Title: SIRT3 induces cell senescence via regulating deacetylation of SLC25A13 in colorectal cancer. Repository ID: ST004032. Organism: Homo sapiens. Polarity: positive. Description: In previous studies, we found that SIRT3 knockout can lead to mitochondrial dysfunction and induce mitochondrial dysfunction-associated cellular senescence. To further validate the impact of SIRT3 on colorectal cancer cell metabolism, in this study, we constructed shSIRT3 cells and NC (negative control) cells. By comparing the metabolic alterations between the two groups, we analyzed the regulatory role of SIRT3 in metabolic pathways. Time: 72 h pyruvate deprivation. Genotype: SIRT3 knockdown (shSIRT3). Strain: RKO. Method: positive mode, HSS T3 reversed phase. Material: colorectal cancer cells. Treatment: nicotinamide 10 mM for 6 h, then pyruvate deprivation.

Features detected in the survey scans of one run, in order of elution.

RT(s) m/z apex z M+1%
91 635.138 1.1e7 1 23
91 657.120 6.3e6 1 24
93 184.073 9.5e6 1 7
93 192.032 9.0e6 1 5
94 175.118 7.6e6 1 7
94 104.107 8.5e7 1 6
95 90.055 1.3e7 1 4
95 190.012 6.3e6 1 5
96 104.107 8.9e7 1 6
96 352.053 1.0e7 1 11
96 203.052 8.2e6 - -
97 330.071 3.7e7 1 10
97 147.076 1.1e7 1 6
97 374.035 7.1e6 1 12
98 130.049 1.5e7 - -
98 84.045 1.1e7 - -
101 115.112 8.0e6 - -
103 98.984 5.0e7 - -
103 174.038 8.3e6 - -
104 99.080 8.8e6 - -
105 84.081 2.2e7 - -
107 104.107 3.0e7 - -
107 130.049 1.3e7 - -
109 157.010 6.8e6 1 4
112 84.081 2.6e7 1 6
112 115.112 8.9e6 - -
115 118.086 1.2e8 1 5
116 255.096 9.6e6 1 11
117 150.058 3.1e7 - -
117 148.042 1.4e7 - -
117 130.049 1.2e7 - -
117 127.039 1.1e7 - -
117 145.049 8.6e6 - -
120 79.022 1.7e7 - -
120 166.052 9.2e6 - -
120 150.058 4.0e7 - -
120 89.060 1.5e7 - -
120 133.031 1.0e7 - -
121 153.059 6.9e6 - -
122 150.077 3.5e7 1 7
122 99.080 1.0e7 - -
122 192.032 7.2e6 1 7
124 150.058 6.5e7 - -
125 145.049 7.9e6 - -
125 112.050 6.6e6 - -
126 136.061 3.7e7 1 6
128 75.044 9.1e6 1 6
129 174.038 1.2e7 - -
129 325.086 7.9e6 1 11
130 303.104 4.7e7 1 9
130 102.055 5.4e6 - -
131 152.056 8.0e8 1 5
131 153.053 1.6e7 - -
131 153.040 7.2e6 1 5
131 459.138 6.7e6 1 19
132 112.050 2.4e7 1 4
132 395.140 2.2e7 1 16
132 244.091 1.8e7 1 9
132 627.183 6.2e6 1 28
133 256.080 1.3e7 1 12
134 204.122 1.9e7 1 12
134 116.070 7.4e6 - -
134 124.039 7.0e6 1 6
135 150.058 1.9e8 1 0
135 133.031 4.4e7 1 5
135 151.061 1.1e7 - -
135 104.053 8.1e6 1 6
135 102.055 5.5e6 1 6
136 113.034 9.0e7 1 5
136 99.080 8.5e6 - -
137 84.081 2.6e7 - -
137 330.071 9.0e6 - -
138 115.111 8.9e6 - -
138 325.041 7.2e6 1 10
138 84.045 1.2e7 - -
138 145.049 8.5e6 - -
139 148.042 1.5e7 1 6
141 130.049 3.5e7 - -
142 145.049 9.7e6 - -
144 84.045 1.4e7 - -
145 130.049 4.5e7 1 6
147 99.080 9.0e6 - -
147 115.112 9.0e6 - -
147 338.100 2.4e7 1 12
147 89.060 1.5e7 - -
149 308.104 5.9e6 1 10
150 123.055 9.3e7 - -
150 84.081 3.0e7 - -
151 308.089 9.4e8 1 11
151 615.172 2.8e7 1 24
151 179.048 7.7e6 - -
154 113.034 1.1e7 - -
155 127.039 1.0e7 - -
155 145.049 8.7e6 - -
156 124.058 4.6e7 1 4
156 80.050 5.5e6 1 7
157 123.055 7.1e8 1 0
157 84.081 3.2e7 - -
157 99.080 9.0e6 - -
157 159.027 8.2e6 - -
157 259.092 8.0e6 1 11
158 137.045 3.3e8 - -
159 138.042 6.6e6 - -
161 159.027 9.7e6 - -
161 115.112 9.7e6 - -
162 130.049 2.0e7 - -
163 84.081 3.4e7 - -
163 99.080 1.0e7 - -
163 348.068 9.3e6 1 13
167 159.027 1.7e7 1 6
167 99.080 8.8e6 - -
168 137.045 5.6e8 - -
169 130.049 2.2e7 - -
170 89.060 1.6e7 - -
170 99.080 9.5e6 - -
174 130.049 2.7e7 - -
175 84.045 1.1e7 - -
175 145.049 9.4e6 - -
175 170.080 6.4e6 - -
175 137.040 6.0e6 - -
178 99.080 1.0e7 - -
178 75.044 9.9e6 - -
181 137.045 1.2e9 - -
183 130.049 4.2e7 - -
183 138.042 1.9e7 1 6
183 159.027 1.9e7 - -
183 295.065 1.6e7 1 11
183 84.045 1.1e7 - -
184 137.045 1.3e9 1 5
185 273.083 7.2e7 1 11
187 123.055 2.4e7 - -
188 84.081 3.1e7 1 6
188 258.107 5.4e6 1 13
192 89.060 1.8e7 - -
192 99.080 1.0e7 - -
193 84.081 3.0e7 - -
193 115.112 1.1e7 - -
193 170.080 2.5e7 1 10
193 86.097 1.0e7 - -
195 166.072 1.5e7 - -
195 364.063 5.4e6 1 11
199 166.072 2.3e7 - -
200 75.044 8.4e6 - -
201 137.045 1.0e8 - -
201 115.111 1.1e7 - -
201 89.060 1.9e7 - -
202 101.023 6.0e6 - -
204 137.045 1.1e8 1 5
204 123.055 1.6e7 - -
204 130.049 1.2e7 - -
208 268.139 1.6e7 1 12
209 132.101 3.4e8 - -
209 86.097 1.2e8 1 6
209 113.034 1.7e7 - -
209 136.075 1.0e7 - -
209 204.086 9.2e6 1 9
209 165.054 8.5e6 - -
209 81.070 5.8e6 - -
209 608.085 2.4e7 1 20
210 318.118 5.8e6 1 17
211 123.055 1.3e7 - -
211 145.049 8.6e6 - -
211 101.023 8.6e6 1 6
213 165.054 9.7e6 - -
216 132.101 4.2e8 - -
216 84.081 3.3e7 - -
216 115.111 1.1e7 - -
217 99.080 1.0e7 - -
218 145.049 7.3e6 - -
218 440.131 5.4e6 - -
219 75.044 9.0e6 - -
219 84.045 6.0e6 - -
220 132.101 4.3e8 - -
220 84.081 3.3e7 - -
220 89.060 2.1e7 - -
221 115.112 1.2e7 - -
222 166.072 3.1e7 1 7
224 136.075 1.5e7 - -
224 282.118 1.2e7 1 11
224 123.044 6.3e6 - -
224 132.101 6.0e8 1 0
224 86.097 1.1e8 1 6
224 133.105 3.9e7 1 3
224 89.060 1.7e7 - -
224 183.084 6.8e6 - -
225 137.045 2.6e7 - -
225 130.049 7.8e6 - -
225 739.179 5.6e6 1 34
226 113.034 3.5e7 - -
227 84.045 7.0e6 - -
231 307.082 2.1e7 2 25
232 84.045 6.7e6 - -
234 84.081 3.0e7 - -
234 81.070 5.7e6 - -
235 182.080 1.7e8 1 10
235 136.075 3.6e7 1 8
235 165.054 2.9e7 1 10
235 123.044 1.6e7 1 8
235 119.049 8.0e6 1 9
235 147.043 6.6e6 1 13
